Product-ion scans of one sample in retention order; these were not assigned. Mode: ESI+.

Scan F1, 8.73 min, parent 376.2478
        mass/charge  Relative intensity
            125.132                0.05
            135.119                0.05
            153.126                0.06
            190.951                0.07
            195.116                0.06
            261.156                0.05
            264.124                0.08
            266.076                0.06
            272.080                0.05
            289.064                0.06
            292.127                0.05
            298.005                0.07
            331.685                0.05
            335.120                0.06
            341.244                0.10
            365.992                0.07
            374.154                0.05
            376.245                1.00

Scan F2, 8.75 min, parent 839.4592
        mass/charge  Relative intensity
            184.073                0.34
            271.145                0.10
            284.113                0.05
            285.123                0.06
            299.140                1.00
            300.143                0.20
            487.288                0.05
            505.316                0.05
            521.302                0.06
            523.325                0.09
            524.317                0.04
            535.322                0.05
            821.444                0.28
            822.452                0.13
            823.454                0.05
            836.613                0.12
            837.614                0.08
            839.456                0.07

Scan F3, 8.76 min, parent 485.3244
        mass/charge  Relative intensity
            140.069                0.07
            149.058                0.11
            179.115                0.06
            235.096                0.06
            279.236                0.10
            341.226                0.07
            381.270                0.07
            419.349                0.07
            429.330                0.06
            447.251                0.07
            447.342                0.13
            448.345                0.07
            449.189                0.07
            465.361                0.31
            466.368                0.10
            467.366                0.11
            483.318                0.13
            485.322                1.00

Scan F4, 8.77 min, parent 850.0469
        mass/charge  Relative intensity
            155.000                0.05
            164.955                0.04
            173.996                0.05
            184.071                0.15
            245.941                0.09
            281.912                0.06
            299.132                0.04
            319.931                0.06
            340.924                0.05
            435.290                0.46
            436.302                0.09
            437.294                0.07
            453.299                0.29
            454.293                0.06
            807.999                1.00
            808.998                0.09
            847.596                0.09
            850.050                0.28

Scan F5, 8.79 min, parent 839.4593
        mass/charge  Relative intensity
            184.075                0.37
            225.104                0.04
            271.140                0.10
            285.121                0.08
            297.126                0.11
            299.140                1.00
            300.144                0.19
            425.219                0.12
            505.304                0.06
            521.297                0.05
            523.317                0.09
            524.322                0.04
            803.431                0.04
            821.450                0.21
            822.451                0.10
            836.620                0.08
            837.622                0.05
            839.463                0.07

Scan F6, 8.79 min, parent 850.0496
        mass/charge  Relative intensity
            184.075                0.11
            211.091                0.04
            246.918                0.06
            297.937                0.08
            303.196                0.04
            418.895                0.04
            435.289                1.00
            436.290                0.27
            437.198                0.07
            437.289                0.10
            453.299                0.40
            454.305                0.10
            563.971                0.04
            782.570                0.05
            808.002                0.64
            809.005                0.19
            847.585                0.08
            850.055                0.24

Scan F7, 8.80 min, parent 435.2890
        mass/charge  Relative intensity
            109.101                0.21
            121.100                0.24
            159.121                0.18
            184.076                0.17
            187.067                0.18
            217.132                0.18
            253.132                0.18
            285.223                0.21
            293.254                0.17
            301.255                0.20
            321.147                0.18
            362.168                0.18
            388.263                0.18
            389.350                0.25
            401.313                0.20
            403.307                0.17
            433.304                0.47
            435.291                1.00

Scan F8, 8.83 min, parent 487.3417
        mass/charge  Relative intensity
             95.086                0.10
            111.079                0.08
            140.071                0.07
            279.231                0.18
            289.185                0.08
            289.221                0.07
            291.234                0.08
            305.210                0.11
            305.258                0.09
            377.276                0.07
            377.333                0.09
            432.372                0.09
            447.271                0.07
            467.373                0.15
            473.357                0.16
            485.114                0.10
            485.323                0.90
            487.340                1.00

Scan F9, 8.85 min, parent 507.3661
        mass/charge  Relative intensity
            123.080                0.08
            128.983                0.08
            173.101                0.10
            225.107                0.08
            227.092                0.09
            227.127                0.44
            228.131                0.10
            279.249                0.08
            333.232                0.08
            371.267                0.09
            427.348                0.14
            436.464                0.07
            473.366                0.07
            474.365                0.07
            491.380                0.26
            504.417                0.07
            505.357                0.84
            507.364                1.00

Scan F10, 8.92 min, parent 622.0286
        mass/charge  Relative intensity
            165.946                0.05
            212.916                0.03
            227.927                0.04
            247.930                0.03
            270.922                0.03
            274.933                0.04
            299.139                0.04
            301.149                0.03
            313.161                0.03
            349.964                0.04
            351.960                0.05
            393.973                0.06
            413.974                0.03
            415.975                0.05
            477.990                0.06
            540.013                0.15
            619.417                0.03
            622.031                1.00

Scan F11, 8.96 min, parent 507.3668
        mass/charge  Relative intensity
             81.086                0.08
            104.109                0.09
            124.045                0.09
            131.085                0.09
            135.116                0.09
            227.129                0.32
            228.133                0.12
            311.876                0.09
            333.247                0.12
            339.251                0.16
            379.282                0.08
            437.341                0.08
            461.334                0.09
            473.370                0.19
            491.379                0.08
            504.326                0.08
            505.347                0.60
            507.367                1.00

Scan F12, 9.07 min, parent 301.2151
        mass/charge  Relative intensity
             83.087                0.13
             97.094                0.11
            123.119                0.09
            130.038                0.20
            136.087                0.14
            150.133                0.10
            175.154                0.10
            189.089                0.09
            190.164                0.12
            197.134                0.13
            237.223                0.07
            238.129                0.14
            239.207                0.11
            241.128                0.07
            243.117                0.12
            271.149                0.10
            283.102                0.13
            301.213                1.00

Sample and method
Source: Homo sapiens
Mass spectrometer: maXis 4G
Preparation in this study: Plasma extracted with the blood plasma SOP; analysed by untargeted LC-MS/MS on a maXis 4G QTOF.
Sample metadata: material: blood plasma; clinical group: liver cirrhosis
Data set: Nobel twin study blood plasma
Keywords: blood, serum, twins, NAFLD, Cirrhosis
